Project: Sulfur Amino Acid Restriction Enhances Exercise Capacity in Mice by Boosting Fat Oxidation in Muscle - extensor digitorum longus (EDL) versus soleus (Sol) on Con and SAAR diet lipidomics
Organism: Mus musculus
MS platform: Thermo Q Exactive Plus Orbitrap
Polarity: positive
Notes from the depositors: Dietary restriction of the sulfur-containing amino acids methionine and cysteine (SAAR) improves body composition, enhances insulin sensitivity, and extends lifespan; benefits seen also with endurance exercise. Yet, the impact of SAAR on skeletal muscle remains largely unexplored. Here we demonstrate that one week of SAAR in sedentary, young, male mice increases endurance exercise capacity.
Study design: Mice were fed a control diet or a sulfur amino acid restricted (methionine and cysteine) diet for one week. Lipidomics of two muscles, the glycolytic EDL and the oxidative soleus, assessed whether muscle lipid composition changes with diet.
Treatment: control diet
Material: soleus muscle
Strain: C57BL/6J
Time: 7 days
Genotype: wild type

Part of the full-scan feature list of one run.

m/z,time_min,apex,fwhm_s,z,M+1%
902.806,18.93,1.2e6,13,-,-
796.737,18.93,4.7e5,6,1,69
815.968,18.93,3.5e5,6,-,-
809.662,18.93,3.4e5,7,-,-
418.221,18.93,3.4e5,26,-,-
810.754,18.96,2.3e6,10,1,59
824.769,18.96,1.1e6,10,1,60
936.799,18.96,8.8e5,21,-,-
640.623,18.96,4.3e5,18,1,43
868.784,18.96,4.1e5,11,-,-
906.809,18.96,2.9e5,11,-,-
760.719,18.96,2.5e5,28,-,-
866.778,18.98,2.0e6,11,-,-
878.721,18.98,1.2e6,11,1,67
948.800,18.98,5.8e5,15,1,56
545.455,18.98,5.3e5,17,-,-
836.732,18.98,4.0e5,29,1,56
887.751,18.98,3.3e5,14,-,-
624.639,18.98,3.1e5,163,-,-
787.747,19.00,2.0e6,176,-,-
946.768,19.00,1.7e6,13,1,63
771.645,19.00,1.1e6,8,1,57
744.697,19.00,9.9e5,193,-,-
495.440,19.00,9.2e5,15,-,-
897.691,19.00,6.8e5,15,1,65
479.518,19.00,4.5e5,20,-,-
496.544,19.00,3.4e5,6,-,-
929.824,19.00,3.1e5,7,-,-
613.270,19.00,2.8e5,24,-,-
847.676,19.03,2.4e6,8,1,49
871.756,19.03,1.5e6,6,-,-
808.738,19.03,6.1e5,10,1,72
467.408,19.03,5.8e5,11,-,-
571.471,19.03,5.2e5,15,-,-
838.748,19.03,5.0e5,8,1,60
512.300,19.03,4.8e5,189,-,-
550.555,19.03,4.8e5,8,-,-
664.695,19.03,4.8e5,25,1,53
908.751,19.03,4.4e5,10,-,-
843.505,19.03,4.0e5,7,-,-
805.747,19.03,3.8e5,42,-,-
523.471,19.03,3.7e5,10,-,-
577.518,19.03,3.7e5,8,-,-
703.653,19.03,3.4e5,205,-,-
767.371,19.03,3.2e5,6,-,-
826.698,19.03,3.2e5,11,-,-
882.715,19.03,3.1e5,10,-,-
970.804,19.03,2.8e5,8,-,-
841.948,19.03,2.8e5,10,-,-
910.747,19.03,2.5e5,8,-,-
549.487,19.05,8.8e5,13,1,53
429.372,19.05,7.3e5,45,1,46
568.565,19.05,5.6e5,8,-,-
904.737,19.05,5.3e5,13,1,76
748.682,19.05,3.8e5,75,-,-
825.695,19.05,3.7e5,8,-,-
814.775,19.05,2.8e5,25,-,-
797.661,19.07,1.9e6,10,1,62
493.424,19.07,1.1e6,11,1,37
793.423,19.07,8.3e5,11,1,59
940.737,19.07,7.7e5,18,1,66
775.680,19.07,5.0e5,8,1,54
907.776,19.07,4.9e5,10,-,-
493.533,19.07,4.9e5,13,-,-
776.713,19.07,4.4e5,89,-,-
533.528,19.07,4.4e5,13,-,-
908.733,19.07,3.9e5,10,1,68
920.790,19.07,3.2e5,7,1,78
930.752,19.07,3.1e5,7,-,-
754.690,19.10,1.7e6,11,1,42
834.754,19.10,9.5e5,13,1,64
865.768,19.10,5.8e5,14,-,-
906.774,19.10,5.1e5,10,-,-
735.777,19.10,2.8e5,39,-,-
930.808,19.10,2.5e5,10,-,-
950.814,19.12,1.7e6,15,1,64
880.737,19.12,1.7e6,13,1,59
873.691,19.12,1.5e6,10,1,69
798.664,19.12,8.2e5,8,-,-
791.998,19.12,7.7e5,8,1,60
748.790,19.12,5.0e5,42,-,-
754.738,19.12,4.6e5,52,-,-
496.443,19.12,3.4e5,17,-,-
510.560,19.12,3.4e5,13,-,-
776.820,19.12,2.8e5,17,-,-
626.587,19.12,2.6e5,7,-,-
742.717,19.12,2.5e5,15,-,-
966.751,19.14,1.3e6,11,1,66
575.502,19.14,1.0e6,13,-,-
923.770,19.14,7.6e5,14,-,-
713.654,19.14,7.2e5,45,-,-
933.761,19.14,7.0e5,7,1,47
766.776,19.14,6.9e5,42,-,-
941.825,19.14,5.8e5,6,-,-
867.921,19.14,3.6e5,11,-,-
661.684,19.14,3.5e5,26,-,-
669.509,19.17,1.8e6,18,1,43
519.440,19.17,1.7e6,13,1,43
946.805,19.17,6.4e5,11,-,-
928.796,19.17,4.9e5,6,-,-
859.747,19.19,2.4e6,10,1,44
860.768,19.19,1.7e6,10,-,-
884.753,19.19,1.4e6,18,-,-
817.976,19.19,1.2e6,11,1,71
962.814,19.19,1.1e6,18,1,61
801.694,19.19,1.0e6,11,-,-
819.461,19.19,9.8e5,8,-,-
932.786,19.19,8.4e5,10,1,71
874.746,19.19,6.2e5,6,-,-
279.158,19.19,4.6e5,204,-,-
757.736,19.19,3.4e5,40,-,-
865.551,19.21,2.4e6,11,1,48
976.832,19.21,1.4e6,11,1,56
819.479,19.21,1.1e6,7,1,55
774.734,19.21,9.6e5,182,-,-
759.715,19.21,9.4e5,131,-,-
632.527,19.21,9.2e5,64,-,-
601.518,19.21,7.6e5,10,1,30
597.487,19.21,6.8e5,15,-,-
745.700,19.21,5.6e5,180,-,-
767.776,19.21,4.4e5,17,-,-
763.806,19.21,2.8e5,13,-,-
755.741,19.21,2.4e5,26,-,-
898.763,19.23,1.5e6,10,-,-
899.708,19.23,9.6e5,8,-,-
783.773,19.23,8.4e5,88,-,-
730.681,19.23,7.4e5,49,-,-
753.762,19.23,5.3e5,77,-,-
644.560,19.23,5.0e5,8,-,-
730.653,19.23,4.0e5,207,-,-
749.793,19.23,4.0e5,29,-,-
959.777,19.23,3.7e5,8,-,-
845.531,19.26,1.0e6,7,1,62
922.785,19.26,9.6e5,6,-,-
948.783,19.26,8.2e5,15,-,-
972.822,19.26,6.2e5,17,1,49
545.455,19.26,5.7e5,11,1,46
760.691,19.26,5.3e5,49,1,55
988.832,19.26,5.2e5,8,-,-
800.758,19.26,4.9e5,42,-,-
779.593,19.26,3.9e5,33,-,-
638.655,19.26,3.8e5,52,-,-
848.665,19.26,3.3e5,17,-,-
604.495,19.26,2.8e5,11,-,-
849.690,19.28,2.4e6,10,1,62
909.763,19.28,2.0e6,11,1,68
863.689,19.28,1.9e6,8,1,55
843.954,19.28,1.4e6,11,1,66
992.768,19.28,1.1e6,8,1,54
958.803,19.28,8.6e5,7,-,-
788.751,19.28,6.0e5,47,-,-
791.732,19.28,4.7e5,32,-,-
762.805,19.28,4.5e5,27,-,-
816.757,19.28,4.5e5,11,-,-
770.760,19.28,4.3e5,22,-,-
633.530,19.28,3.7e5,31,-,-
955.811,19.28,3.6e5,6,-,-
901.764,19.28,3.1e5,6,-,-
950.794,19.30,2.5e6,8,1,76
827.711,19.30,1.0e6,14,1,82
964.809,19.30,6.1e5,6,1,78
654.638,19.30,4.0e5,7,-,-
776.822,19.30,3.6e5,18,-,-
697.644,19.30,2.4e5,11,-,-
845.512,19.33,1.1e6,7,1,59
932.769,19.33,1.0e6,14,1,69
619.515,19.33,6.1e5,134,-,-
968.823,19.33,5.7e5,13,1,67
852.798,19.35,1.8e6,10,1,64
906.751,19.35,1.3e6,18,1,71
942.810,19.35,1.0e6,20,1,73
665.595,19.35,8.4e5,18,-,-
493.407,19.35,4.7e5,7,-,-
612.591,19.35,3.7e5,6,-,-
343.295,19.35,2.8e5,13,-,-
739.701,19.35,2.6e5,22,-,-
575.492,19.35,2.6e5,10,-,-
869.936,19.37,1.3e6,8,-,-
571.471,19.37,8.1e5,8,1,43
924.782,19.37,6.2e5,11,-,-
683.525,19.37,4.7e5,13,-,-
601.509,19.37,3.8e5,13,-,-
980.827,19.37,2.9e5,7,-,-
875.708,19.40,1.9e6,8,1,66
523.471,19.40,1.8e6,14,1,40
871.564,19.40,1.0e6,8,1,64
495.440,19.40,7.8e5,8,1,36
926.777,19.40,3.8e5,13,-,-
984.820,19.40,3.7e5,6,1,63
714.658,19.40,3.5e5,50,-,-
837.771,19.40,3.5e5,6,-,-
777.695,19.40,3.4e5,7,-,-
935.778,19.42,1.9e6,10,1,64
853.727,19.42,1.5e6,10,-,-
871.580,19.42,1.3e6,8,1,57
577.518,19.42,4.3e5,13,-,-
551.502,19.42,3.9e5,8,-,-
684.528,19.42,3.6e5,10,-,-
526.431,19.42,2.6e5,13,-,-
849.671,19.44,3.0e5,10,-,-
